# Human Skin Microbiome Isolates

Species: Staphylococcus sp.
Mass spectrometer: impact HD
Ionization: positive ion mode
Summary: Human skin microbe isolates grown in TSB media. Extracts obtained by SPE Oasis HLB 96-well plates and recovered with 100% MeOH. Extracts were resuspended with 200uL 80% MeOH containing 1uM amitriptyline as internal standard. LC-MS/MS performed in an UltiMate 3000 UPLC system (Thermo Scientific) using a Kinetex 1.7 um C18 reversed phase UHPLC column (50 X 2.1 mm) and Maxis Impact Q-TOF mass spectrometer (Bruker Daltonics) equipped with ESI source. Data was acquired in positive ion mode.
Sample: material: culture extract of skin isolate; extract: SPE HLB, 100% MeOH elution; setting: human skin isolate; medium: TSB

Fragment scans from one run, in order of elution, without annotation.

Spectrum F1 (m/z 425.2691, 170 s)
211.1241; 9999
169.1096; 9608
183.1267; 8710
197.1075; 5029
70.0267; 2993
116.0397; 2849
215.1194; 1846
310.1994; 1644
86.0604; 1511
170.1130; 1321

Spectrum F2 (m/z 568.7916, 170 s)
226.1363; 9999
129.0728; 6904
136.0477; 4941
116.0398; 4682
279.1196; 3764
244.1127; 3383
133.0324; 2575
84.0447; 2488
70.0263; 2007
389.1770; 1971

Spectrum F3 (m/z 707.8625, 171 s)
233.1102; 9999
279.1201; 8422
143.0909; 5869
261.1071; 5825
622.8068; 5615
171.0524; 4797
623.3059; 4570
147.0499; 3720
189.0663; 3105
155.0555; 2964

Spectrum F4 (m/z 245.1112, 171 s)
154.0478; 9999
120.0507; 6015
172.0875; 2163
153.0398; 1708
70.0267; 1529
103.0209; 910
98.0263; 687
148.0495; 655
155.0502; 650
245.1102; 608

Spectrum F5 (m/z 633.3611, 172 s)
211.1243; 9999
183.1268; 9750
292.1159; 7568
633.3610; 7006
293.1010; 6161
339.1917; 5751
310.1273; 5703
520.2736; 4563
86.0611; 2412
242.1328; 2247

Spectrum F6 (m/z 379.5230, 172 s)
120.0507; 9999
129.0733; 7665
226.1366; 3667
136.0476; 2588
84.0446; 2447
240.1172; 2252
301.1743; 2140
181.1105; 2040
279.1200; 1860
116.0394; 1704

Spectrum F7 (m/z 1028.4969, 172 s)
713.3481; 9999
502.2480; 9867
1028.4961; 6650
714.3531; 3293
212.0829; 3186
422.2340; 2883
737.3819; 2104
503.2504; 2046
414.1926; 1224
738.3859; 1208

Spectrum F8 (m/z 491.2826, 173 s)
229.1364; 9999
136.0476; 5097
70.0264; 1711
230.1396; 1695
235.1263; 1526
245.1118; 553
137.0510; 550
244.1119; 452
129.0732; 435
183.1265; 364

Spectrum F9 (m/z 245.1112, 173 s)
154.0478; 9999
120.0504; 9110
98.0263; 2304
172.0884; 1871
153.0396; 1426
70.0266; 1383
245.1110; 940
217.1138; 886
103.0209; 840
155.0504; 521

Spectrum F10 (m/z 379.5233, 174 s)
120.0505; 9999
129.0731; 8212
226.1362; 3457
136.0479; 2961
84.0444; 2502
240.1169; 2223
279.1196; 2076
181.1121; 1965
301.1741; 1937
116.0393; 1803

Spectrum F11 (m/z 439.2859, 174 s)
229.1364; 9999
326.1959; 6655
183.1266; 2232
70.0264; 1816
230.1398; 1396
327.1994; 1396
211.1240; 1339
86.0607; 847
126.0258; 836
98.0262; 780

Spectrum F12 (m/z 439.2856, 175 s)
229.1365; 9999
326.1960; 6362
70.0266; 2292
183.1265; 2109
230.1396; 1512
211.1245; 1343
327.1994; 1306
86.0607; 1051
126.0257; 951
169.1094; 878

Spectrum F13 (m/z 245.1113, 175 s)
154.0479; 9999
120.0507; 8827
98.0266; 2047
172.0887; 1598
70.0266; 1518
153.0399; 1296
103.0216; 997
245.1116; 971
217.1145; 680
155.0513; 422

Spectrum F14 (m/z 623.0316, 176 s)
540.0039; 9999
623.0325; 9895
477.9860; 3616
558.0152; 3330
393.9633; 2260
475.9901; 2041
455.9831; 1868
415.9656; 1432
413.9697; 1298
331.9436; 1059

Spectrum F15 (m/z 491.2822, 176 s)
116.0397; 9999
129.0732; 8256
245.1118; 6025
169.1095; 4860
84.0450; 4824
226.1366; 4755
70.0264; 4724
136.0478; 4257
120.0508; 4099
227.0844; 3845

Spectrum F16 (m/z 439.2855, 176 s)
229.1364; 9999
326.1959; 6327
70.0265; 2413
183.1264; 2084
230.1401; 1561
327.1994; 1261
211.1239; 1250
86.0607; 1066
126.0256; 962
98.0266; 936

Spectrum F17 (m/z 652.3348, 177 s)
279.1196; 9999
211.1242; 3657
183.1267; 2298
280.1227; 1964
136.0477; 1963
652.3336; 1860
233.1102; 1398
374.1984; 1361
442.1908; 1183
261.1077; 967

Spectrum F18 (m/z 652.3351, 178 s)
279.1197; 9999
211.1242; 3608
183.1267; 2558
136.0477; 2400
280.1228; 1931
652.3341; 1542
233.1111; 1531
374.1986; 1265
70.0265; 1210
442.1917; 1189

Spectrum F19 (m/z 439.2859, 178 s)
229.1364; 9999
326.1958; 6689
183.1267; 6371
211.1245; 3386
70.0266; 2778
86.0610; 1609
129.0732; 1456
230.1398; 1383
327.1983; 1340
272.1201; 1186

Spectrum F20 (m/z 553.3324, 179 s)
326.1962; 9999
229.1365; 9130
200.1188; 2934
327.1990; 2044
230.1390; 1350
70.0264; 854
228.1162; 696
136.0474; 630
129.0736; 583
120.0509; 571

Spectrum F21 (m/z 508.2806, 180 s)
244.1487; 9999
136.0477; 8930
337.2130; 8168
217.1143; 7660
365.2094; 5410
155.0558; 4221
183.1269; 3840
233.1105; 3645
261.1078; 3481
245.1116; 2942

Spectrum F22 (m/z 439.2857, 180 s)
183.1268; 9999
211.1242; 7973
229.1363; 3547
326.1960; 1709
116.0399; 1609
70.0265; 1589
184.1296; 1411
212.1274; 1220
86.0607; 1155
324.2164; 920

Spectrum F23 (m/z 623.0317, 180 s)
540.0035; 9999
623.0316; 9680
477.9852; 3881
558.0151; 3354
393.9626; 2308
475.9895; 2183
455.9825; 1839
413.9700; 1391
415.9665; 1313
331.9425; 1055

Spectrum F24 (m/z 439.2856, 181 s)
183.1268; 9999
211.1243; 7558
229.1365; 2658
70.0265; 2153
116.0399; 1871
86.0608; 1463
184.1298; 1432
326.1959; 1054
212.1278; 1050
324.2167; 737

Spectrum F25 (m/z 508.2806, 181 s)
229.1365; 9999
136.0478; 7309
244.1485; 6381
337.2130; 5385
217.1142; 5244
365.2097; 3493
183.1268; 2822
155.0559; 2658
70.0264; 2450
233.1106; 2303

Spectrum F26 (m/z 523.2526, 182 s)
136.0476; 9999
217.1143; 9809
233.1104; 7870
261.1082; 6513
120.0505; 5732
263.1233; 4929
245.1119; 4892
116.0398; 3410
70.0266; 3381
408.1842; 1996

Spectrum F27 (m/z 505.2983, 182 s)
229.1363; 9999
136.0477; 8134
155.0559; 4057
244.1482; 4028
337.2128; 3877
217.1143; 3242
183.1267; 3188
70.0265; 3178
120.0505; 1983
365.2098; 1826

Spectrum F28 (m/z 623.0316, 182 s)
540.0040; 9999
623.0315; 9172
477.9852; 3695
558.0148; 3351
393.9628; 2217
475.9890; 2062
455.9825; 1908
413.9696; 1539
415.9668; 1438
331.9433; 1209

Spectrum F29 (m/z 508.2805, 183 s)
229.1365; 9999
136.0478; 6103
217.1143; 3877
244.1487; 3784
337.2132; 3122
70.0265; 2446
155.0555; 2180
183.1269; 2149
365.2089; 2023
230.1391; 1852

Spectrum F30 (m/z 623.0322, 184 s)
623.0317; 9999
540.0037; 9989
477.9845; 3885
558.0146; 3445
475.9900; 2290
393.9629; 2198
455.9820; 2021
413.9704; 1438
415.9663; 1346
331.9414; 1150

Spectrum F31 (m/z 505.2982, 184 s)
155.0556; 9999
136.0476; 9110
70.0263; 6010
127.0578; 5839
120.0507; 5727
129.0732; 5688
183.1264; 5283
229.1357; 5063
337.2125; 5043
217.1143; 5024

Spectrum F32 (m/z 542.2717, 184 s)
263.1237; 9999
169.1095; 3593
70.0264; 2234
136.0478; 1842
129.0734; 1717
226.1370; 1645
264.1271; 1639
197.1074; 1620
120.0505; 1355
405.1729; 1222

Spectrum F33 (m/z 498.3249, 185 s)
155.0558; 9999
127.0573; 4799
268.1505; 2780
240.1534; 1859
156.0583; 1131
183.1270; 905
70.0265; 828
86.0606; 738
136.0474; 737
339.2292; 690

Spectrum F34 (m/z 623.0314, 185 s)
540.0035; 9999
623.0318; 9651
477.9856; 3853
558.0155; 3230
475.9890; 2336
393.9631; 2301
455.9824; 1925
413.9704; 1506
415.9659; 1377
331.9426; 1175

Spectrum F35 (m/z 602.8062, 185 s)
136.0474; 9999
116.0397; 8031
227.0842; 7724
120.0503; 5790
217.1139; 5307
226.1367; 5200
159.0876; 3840
245.1086; 3645
376.1618; 3532
129.0731; 3308

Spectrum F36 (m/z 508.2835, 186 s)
155.0555; 9999
136.0478; 7914
229.1372; 6127
183.1269; 6025
120.0502; 5419
217.1143; 4824
70.0266; 4731
127.0576; 4697
337.2122; 4692
244.1474; 4123

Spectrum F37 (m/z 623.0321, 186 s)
540.0036; 9999
623.0319; 9683
477.9855; 3732
558.0154; 3217
475.9899; 2200
393.9631; 2113
455.9834; 1731
415.9659; 1401
413.9699; 1374
331.9428; 1245

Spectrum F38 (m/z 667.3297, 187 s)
227.0844; 9999
116.0396; 8979
217.1137; 7592
233.0778; 7280
226.1371; 4782
185.0698; 4587
245.1110; 4558
537.2837; 2629
129.0732; 2529
70.0264; 2507

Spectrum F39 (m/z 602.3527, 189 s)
279.1193; 9999
211.1245; 5512
183.1263; 4455
136.0481; 3227
70.0263; 2335
280.1223; 2042
120.0505; 1661
155.0557; 1543
86.0614; 1509
129.0736; 1503

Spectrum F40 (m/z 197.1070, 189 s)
154.0476; 9999
98.0262; 4360
124.0825; 3601
70.0257; 2934
169.1085; 2881
197.1069; 2403
153.0406; 2328
72.0426; 1789
141.1106; 1645
132.9310; 1539

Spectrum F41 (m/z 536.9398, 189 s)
263.1235; 9999
169.1094; 2408
129.0733; 2361
226.1367; 2240
70.0264; 2055
389.1778; 1748
264.1264; 1666
84.0447; 1490
136.0477; 1373
217.1142; 1308

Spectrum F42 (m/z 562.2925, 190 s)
263.1236; 9999
536.2847; 1791
264.1264; 1743
120.0504; 1676
226.1364; 1487
206.0972; 1202
70.0265; 1098
166.0622; 1047
326.1591; 949
217.1138; 837

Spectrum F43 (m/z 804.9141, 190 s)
263.1238; 9999
804.9127; 7035
264.1273; 1640
389.1783; 1553
166.0621; 1175
129.0731; 1017
240.1169; 806
588.3011; 790
226.1365; 719
673.8445; 688

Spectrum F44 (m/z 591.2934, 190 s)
263.1237; 9999
70.0266; 2641
226.0992; 2474
169.1094; 2230
226.1360; 2080
434.1979; 1950
120.0505; 1943
129.0730; 1916
209.0726; 1885
181.0741; 1839

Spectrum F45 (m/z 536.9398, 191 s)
263.1235; 9999
169.1095; 2868
129.0733; 2575
226.1364; 2571
70.0265; 2435
264.1265; 1882
84.0447; 1698
389.1779; 1689
136.0475; 1477
197.1075; 1440

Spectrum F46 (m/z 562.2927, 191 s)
263.1234; 9999
264.1272; 1835
536.2831; 1811
120.0508; 1802
226.1367; 1714
70.0266; 1219
166.0615; 1131
326.1596; 1018
217.1144; 832
129.0729; 754

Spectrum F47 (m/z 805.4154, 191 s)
263.1237; 9999
805.4147; 5307
264.1267; 1573
389.1784; 1560
129.0733; 1402
166.0621; 972
226.1367; 940
240.1170; 802
120.0500; 779
326.1601; 687

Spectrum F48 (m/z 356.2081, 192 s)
86.0615; 9999
197.1079; 6122
84.0082; 3093
132.0734; 2417
110.0392; 2210
129.0736; 1898
120.0502; 1732
84.0457; 1238
198.1124; 1097
178.0432; 940

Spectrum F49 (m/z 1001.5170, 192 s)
1001.5170; 9999
594.3228; 3947
365.2088; 2624
337.2130; 1742
230.0944; 1556
772.4059; 1487
595.3281; 1291
155.0562; 995
741.3940; 856
189.0643; 836

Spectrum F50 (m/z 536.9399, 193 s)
263.1235; 9999
169.1094; 2712
129.0732; 2610
70.0265; 2600
215.1195; 2353
226.1367; 2336
211.1246; 2298
229.1365; 2228
389.1777; 1615
264.1267; 1605

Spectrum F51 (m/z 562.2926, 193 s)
263.1232; 9999
120.0501; 2602
226.1360; 2020
264.1273; 1726
70.0264; 1666
169.1095; 1357
326.1598; 1323
166.0615; 1322
536.2848; 1311
217.1138; 1295

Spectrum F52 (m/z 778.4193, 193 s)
292.1157; 9999
136.0478; 8139
421.1657; 6288
778.4182; 4206
181.0741; 3850
568.3323; 2744
197.1071; 2488
568.8358; 2334
169.1096; 2296
275.0894; 2210

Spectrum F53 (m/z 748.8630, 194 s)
263.1229; 9999
120.0506; 2768
136.0477; 2522
171.0527; 2178
341.1714; 2174
227.0833; 1966
70.0262; 1938
189.0644; 1886
183.1264; 1866
129.0734; 1792

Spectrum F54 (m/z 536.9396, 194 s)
263.1234; 9999
169.1096; 3098
129.0734; 2749
226.1368; 2477
70.0265; 2329
84.0449; 1789
120.0505; 1703
264.1267; 1687
389.1779; 1551
136.0478; 1521

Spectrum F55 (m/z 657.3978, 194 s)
360.1821; 9999
263.1235; 4997
361.1850; 2622
199.1228; 1363
171.1255; 804
264.1268; 796
197.1074; 521
459.2545; 420
169.1099; 356
195.0916; 353

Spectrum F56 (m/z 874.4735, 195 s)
874.4727; 9999
351.1924; 5138
478.2615; 4315
379.1894; 4097
450.2657; 1727
266.0992; 1462
479.2657; 1329
352.1949; 1094
591.3497; 943
183.1269; 730

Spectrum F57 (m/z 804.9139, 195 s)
263.1234; 9999
804.9143; 5434
264.1266; 1855
120.0513; 1802
129.0725; 1535
389.1765; 1485
136.0479; 1329
70.0265; 1167
171.0527; 1066
166.0627; 1055

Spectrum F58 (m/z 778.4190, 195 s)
292.1157; 9999
136.0480; 9701
120.0500; 7426
421.1645; 6205
263.1242; 5009
227.0837; 4926
244.1137; 4646
70.0263; 4528
155.0565; 4333
778.4203; 3906

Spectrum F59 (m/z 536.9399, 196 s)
263.1237; 9999
129.0734; 3161
169.1097; 2920
226.1364; 2793
70.0265; 2600
264.1277; 2107
84.0449; 1908
389.1768; 1837
136.0477; 1705
197.1072; 1638

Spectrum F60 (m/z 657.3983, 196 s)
360.1819; 9999
263.1233; 5566
361.1854; 2480
199.1233; 1460
264.1259; 961
171.1256; 953
70.0267; 775
169.1091; 564
197.1076; 549
459.2511; 503

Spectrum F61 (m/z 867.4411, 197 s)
426.1701; 9999
525.2431; 5873
230.0953; 3481
427.1730; 2389
526.2465; 2389
136.0477; 1684
638.3283; 1598
120.0505; 1538
497.2463; 1357
171.0530; 1354

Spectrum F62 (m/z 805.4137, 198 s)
263.1237; 9999
360.1826; 7074
805.4116; 3955
120.0508; 3056
189.0637; 2099
227.0837; 2080
171.0531; 1948
136.0471; 1736
155.0556; 1715
70.0266; 1706

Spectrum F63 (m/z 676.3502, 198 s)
263.1237; 9999
264.1271; 1719
376.1602; 1383
226.1367; 1214
676.3435; 1098
166.0616; 1072
120.0507; 1023
217.1139; 917
70.0265; 645
104.0202; 625

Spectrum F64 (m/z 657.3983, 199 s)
360.1821; 9999
263.1239; 5185
226.1362; 2693
227.0839; 2531
361.1855; 2440
116.0397; 2220
217.1142; 1783
70.0263; 1750
129.0737; 1337
197.1073; 1323

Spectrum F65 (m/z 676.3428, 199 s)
263.1236; 9999
264.1267; 1651
226.1367; 1467
376.1600; 1368
166.0620; 1131
217.1139; 1025
120.0500; 1003
70.0265; 938
676.3422; 755
104.0201; 738

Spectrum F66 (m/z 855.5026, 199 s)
360.1822; 9999
496.3090; 3598
397.2369; 3452
361.1851; 2368
263.1238; 1804
298.1633; 1772
855.5013; 1535
497.3120; 1055
398.2399; 760
296.1841; 678

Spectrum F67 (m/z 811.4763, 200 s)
360.1824; 9999
263.1233; 2585
361.1855; 2417
353.2094; 2317
452.2808; 1589
424.2870; 1516
254.1330; 1435
325.2119; 1350
120.0506; 796
155.0557; 790

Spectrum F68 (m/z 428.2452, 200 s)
298.1631; 9999
397.2366; 9564
263.1235; 8461
197.1070; 5180
296.1843; 4204
199.0868; 4135
70.0264; 3608
360.1819; 3164
280.1505; 2627
398.2421; 2473

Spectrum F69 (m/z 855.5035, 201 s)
360.1827; 9999
397.2375; 3779
496.3098; 3132
361.1856; 2308
263.1237; 2165
298.1635; 2015
855.5021; 1346
497.3117; 936
398.2408; 856
296.1845; 847

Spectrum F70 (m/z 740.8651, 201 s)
263.1235; 9999
217.1139; 2035
264.1270; 1966
226.1364; 1584
233.0775; 1409
714.3851; 1223
245.1115; 1208
166.0625; 889
70.0263; 879
610.8197; 810

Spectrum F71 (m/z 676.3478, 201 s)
263.1234; 9999
189.0648; 4106
460.2871; 4025
488.2824; 3469
375.1941; 3159
120.0508; 2258
273.1453; 1844
264.1270; 1795
226.1359; 1686
70.0264; 1434

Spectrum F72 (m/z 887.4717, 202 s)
887.4717; 9999
480.2781; 5864
365.2100; 5092
337.2134; 3747
481.2797; 1629
772.4065; 1456
261.1090; 1097
366.2143; 1006
627.3498; 990
155.0560; 821

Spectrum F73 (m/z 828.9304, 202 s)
341.1715; 9999
244.1120; 2644
673.3383; 2328
434.1974; 2235
342.1748; 2038
226.0999; 1687
644.3406; 1200
526.2666; 1167
674.3414; 1010
645.3425; 969

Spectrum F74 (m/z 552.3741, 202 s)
229.1366; 9999
211.1244; 4917
183.1268; 3877
230.1400; 1435
70.0266; 1077
324.2165; 948
552.3740; 871
212.1276; 691
86.0611; 582
342.2284; 520

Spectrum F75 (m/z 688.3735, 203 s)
169.1097; 9999
437.1977; 7792
338.1243; 6249
409.2017; 5336
197.1071; 2649
116.0397; 2319
438.2003; 2126
550.2854; 1930
568.3333; 1465
573.3133; 1363

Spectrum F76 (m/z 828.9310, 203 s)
341.1717; 9999
244.1124; 2436
673.3387; 2318
342.1746; 2186
434.1980; 1992
226.1003; 1731
644.3419; 1114
526.2668; 1064
645.3447; 995
674.3408; 967

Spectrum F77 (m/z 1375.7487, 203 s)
1375.7472; 9999
341.1721; 330
1373.5382; 293
120.0493; 163
552.3746; 152
758.3153; 131
263.1291; 111
848.4117; 110
616.2217; 109
673.3407; 101

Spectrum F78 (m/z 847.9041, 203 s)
847.9042; 9999
341.1711; 2629
663.8152; 1097
244.1122; 990
226.0995; 717
263.1236; 696
120.0513; 684
434.1973; 613
677.8125; 549
189.0647; 520

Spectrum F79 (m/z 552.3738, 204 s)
229.1365; 9999
211.1244; 4821
183.1268; 3979
230.1396; 1489
70.0264; 1153
324.2167; 914
552.3732; 798
212.1278; 729
86.0608; 660
184.1302; 518

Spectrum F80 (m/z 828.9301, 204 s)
341.1714; 9999
244.1123; 2697
434.1976; 2176
673.3397; 2173
342.1741; 1828
226.1005; 1609
526.2665; 1061
644.3399; 1061
674.3438; 1024
645.3445; 1016

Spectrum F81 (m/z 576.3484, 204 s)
404.7195; 9999
574.3564; 7865
231.1518; 6166
405.2204; 5971
390.7210; 5146
183.1267; 4714
86.0612; 4567
461.2654; 4528
447.2651; 3452
70.0261; 2744

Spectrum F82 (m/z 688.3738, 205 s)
169.1091; 9999
437.1975; 7363
409.2012; 7353
338.1246; 6118
120.0507; 4907
116.0404; 4433
136.0483; 3152
263.1236; 2971
70.0271; 2861
129.0733; 2751

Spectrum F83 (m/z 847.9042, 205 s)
847.9031; 9999
341.1719; 2400
663.8165; 935
226.1005; 801
120.0506; 790
244.1121; 787
664.3189; 716
115.0556; 710
434.1964; 629
136.0479; 576

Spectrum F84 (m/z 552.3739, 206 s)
229.1364; 9999
211.1244; 4743
183.1269; 3774
230.1400; 1401
70.0263; 1389
324.2160; 897
86.0611; 790
212.1277; 790
552.3738; 734
244.1120; 501

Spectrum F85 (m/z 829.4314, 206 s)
341.1713; 9999
244.1122; 2424
673.3378; 2333
342.1740; 1887
434.1971; 1866
226.1005; 1833
526.2671; 1181
644.3398; 1066
645.3428; 1001
674.3407; 931

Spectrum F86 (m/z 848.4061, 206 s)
848.4037; 9999
341.1723; 2082
226.1008; 1211
663.8169; 1189
677.8160; 887
664.3160; 766
839.3899; 764
244.1129; 703
209.0719; 680
263.1242; 630

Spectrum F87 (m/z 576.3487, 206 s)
404.7190; 9999
231.1511; 6479
405.2196; 5566
86.0613; 5068
70.0263; 3759
390.7213; 3591
183.1267; 3403
129.0733; 3120
120.0503; 3025
229.1351; 2881

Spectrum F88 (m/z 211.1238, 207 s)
154.0479; 9999
211.1236; 7719
138.0996; 6240
98.0261; 5136
114.0614; 4148
70.0258; 3676
86.0611; 3571
183.1273; 3093
153.0385; 2370
155.1297; 2257

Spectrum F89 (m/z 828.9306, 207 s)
341.1717; 9999
244.1124; 2495
673.3390; 2221
342.1739; 2004
434.1976; 1955
226.1003; 1808
674.3412; 1137
526.2668; 1084
644.3414; 980
645.3433; 969

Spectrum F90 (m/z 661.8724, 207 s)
245.0965; 9999
496.3092; 1854
397.2369; 1799
583.3255; 1583
360.1820; 1496
246.1000; 1428
298.1626; 1086
455.2601; 1039
263.1244; 921
342.1700; 890

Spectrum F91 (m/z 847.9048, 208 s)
847.9034; 9999
341.1707; 1394
226.1000; 816
664.3201; 804
663.8188; 698
677.8159; 663
434.1974; 639
227.0855; 635
209.0742; 590
120.0504; 536

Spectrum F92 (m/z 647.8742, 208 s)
360.1818; 9999
263.1239; 6010
361.1846; 2580
541.2953; 1178
211.1240; 1016
120.0510; 965
264.1275; 952
136.0465; 685
70.0266; 659
183.1274; 624

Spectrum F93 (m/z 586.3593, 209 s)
263.1235; 9999
211.1244; 4951
183.1267; 3486
70.0267; 1832
264.1266; 1830
86.0608; 936
586.3591; 914
110.0397; 884
120.0505; 788
129.0738; 698

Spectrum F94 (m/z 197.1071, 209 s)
154.0476; 9999
70.0265; 6733
124.0826; 5297
169.1092; 4858
197.1069; 3884
98.0258; 3161
153.0401; 2961
72.0426; 2038
141.1108; 1755
98.9415; 1355

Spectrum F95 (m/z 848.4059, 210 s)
848.4061; 9999
360.1839; 5764
120.0503; 2660
189.0650; 2083
227.0856; 2026
341.1712; 2023
263.1224; 1922
70.0269; 1833
86.0610; 1804
229.1356; 1715

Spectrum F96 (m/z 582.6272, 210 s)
263.1235; 9999
211.1238; 3112
499.7381; 1803
183.1262; 1800
580.2566; 1608
264.1262; 1457
169.1100; 978
324.2161; 863
500.2406; 848
70.0263; 828

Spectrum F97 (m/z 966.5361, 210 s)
360.1822; 9999
361.1852; 2311
508.2732; 2068
409.2011; 1665
263.1236; 1629
607.3439; 833
509.2762; 613
381.2054; 590
480.2776; 456
459.2547; 359

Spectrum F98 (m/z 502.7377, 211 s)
502.7373; 9999
429.2016; 8608
120.0502; 7094
407.1870; 5312
429.7032; 4834
407.6886; 2741
480.7233; 2228
420.1964; 1905
358.6606; 1896
380.6722; 1782

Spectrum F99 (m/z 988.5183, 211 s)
988.5192; 9999
360.1829; 3364
960.4568; 998
361.1859; 961
263.1233; 648
961.4596; 538
508.2716; 476
409.2029; 397
607.3467; 266
841.4462; 230

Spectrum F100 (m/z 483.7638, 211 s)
263.1241; 9999
360.1822; 7485
169.1093; 6425
296.1839; 6025
395.2572; 5463
197.1074; 5024
409.2015; 3169
70.0265; 2907
310.1277; 2264
381.2048; 2084

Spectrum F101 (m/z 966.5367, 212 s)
360.1825; 9999
361.1857; 2210
508.2733; 2074
409.2014; 1774
263.1243; 1710
607.3447; 770
381.2057; 624
509.2759; 554
480.2784; 485
410.2043; 401

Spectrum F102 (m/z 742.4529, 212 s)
211.1246; 9999
183.1266; 8256
441.3010; 8149
155.0561; 4917
324.2161; 4453
742.4515; 3637
625.3694; 3364
512.2828; 3193
231.1523; 3086
399.1955; 2619

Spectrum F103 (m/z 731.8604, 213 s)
263.1230; 9999
226.1366; 1994
264.1259; 1771
714.3855; 1368
217.1138; 1202
166.0616; 1119
70.0266; 1118
340.1216; 1097
120.0506; 983
129.0741; 773

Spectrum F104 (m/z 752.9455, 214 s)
360.1824; 9999
263.1237; 3249
361.1854; 2480
264.1271; 526
751.4382; 476
638.3507; 416
362.1883; 374
211.1249; 287
70.0265; 279
459.2564; 271

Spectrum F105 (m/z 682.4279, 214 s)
231.1521; 9999
86.0611; 7118
510.7994; 7118
185.1429; 6220
229.1370; 5961
211.1244; 5029
441.3014; 4619
183.1267; 4538
511.3016; 3982
70.0266; 3789

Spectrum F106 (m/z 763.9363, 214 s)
360.1823; 9999
707.3928; 4282
707.8932; 3833
263.1243; 3029
763.9365; 2507
361.1854; 2416
211.1248; 2082
183.1267; 2057
708.3943; 1948
70.0270; 788

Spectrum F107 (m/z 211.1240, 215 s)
154.0480; 9999
138.1004; 8276
211.1237; 6928
98.0257; 4980
183.1262; 4626
70.0263; 3879
114.0600; 3767
86.0595; 2961
127.0565; 1399
153.0392; 1073

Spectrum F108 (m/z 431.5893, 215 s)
120.0507; 9999
177.0789; 3305
86.0609; 2783
231.0941; 2649
129.0734; 1927
121.0540; 1183
249.1061; 1092
233.1467; 1090
186.0681; 958
205.0758; 885

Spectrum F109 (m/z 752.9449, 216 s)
360.1823; 9999
263.1236; 3152
361.1855; 2458
264.1267; 563
751.4379; 541
638.3508; 435
362.1878; 340
459.2558; 298
211.1244; 258
197.1075; 251

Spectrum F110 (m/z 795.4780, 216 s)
795.4775; 9999
231.1526; 9335
441.3016; 5048
280.1521; 4887
211.1245; 4362
86.0607; 4155
393.2393; 3767
183.1273; 3503
326.1599; 3484
439.2495; 3403

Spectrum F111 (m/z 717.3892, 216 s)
245.0966; 9999
409.2015; 5522
583.3232; 4965
508.2740; 4868
381.2060; 2661
169.1097; 2043
584.3253; 1843
310.1280; 1684
455.2609; 1609
607.3450; 1438

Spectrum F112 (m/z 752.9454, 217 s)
360.1822; 9999
263.1236; 3564
361.1855; 2468
264.1273; 582
751.4382; 522
638.3506; 438
362.1877; 381
70.0264; 279
459.2540; 264
195.0913; 254

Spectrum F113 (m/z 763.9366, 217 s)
360.1820; 9999
707.3923; 4096
707.8944; 3755
263.1233; 2915
361.1850; 2680
211.1242; 2147
763.9362; 2141
183.1267; 2109
708.3950; 1810
70.0262; 865

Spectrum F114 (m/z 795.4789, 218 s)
231.1524; 9999
795.4760; 9350
211.1250; 7582
86.0605; 6991
183.1256; 6552
189.0664; 6425
280.1508; 6035
441.3035; 5610
227.0845; 5219
70.0263; 4821

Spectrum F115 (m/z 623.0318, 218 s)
540.0037; 9999
623.0319; 8928
477.9846; 3531
558.0164; 3407
393.9623; 2245
475.9897; 2180
455.9832; 1845
415.9659; 1433
413.9701; 1416
331.9427; 1148

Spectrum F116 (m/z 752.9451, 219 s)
360.1821; 9999
263.1239; 3579
361.1856; 2425
264.1268; 643
751.4385; 496
638.3495; 404
362.1887; 362
459.2553; 312
70.0262; 296
195.0916; 287

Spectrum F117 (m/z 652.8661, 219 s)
409.2014; 9999
508.2734; 7831
583.3220; 6943
169.1097; 5156
381.2048; 4848
455.2591; 4626
342.1708; 3906
310.1279; 3840
116.0396; 3613
509.2757; 2783

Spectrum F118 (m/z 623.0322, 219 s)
540.0035; 9999
623.0319; 8956
477.9838; 3691
558.0146; 3334
393.9624; 2181
475.9887; 2114
455.9837; 1928
413.9704; 1506
415.9658; 1285
331.9430; 1238
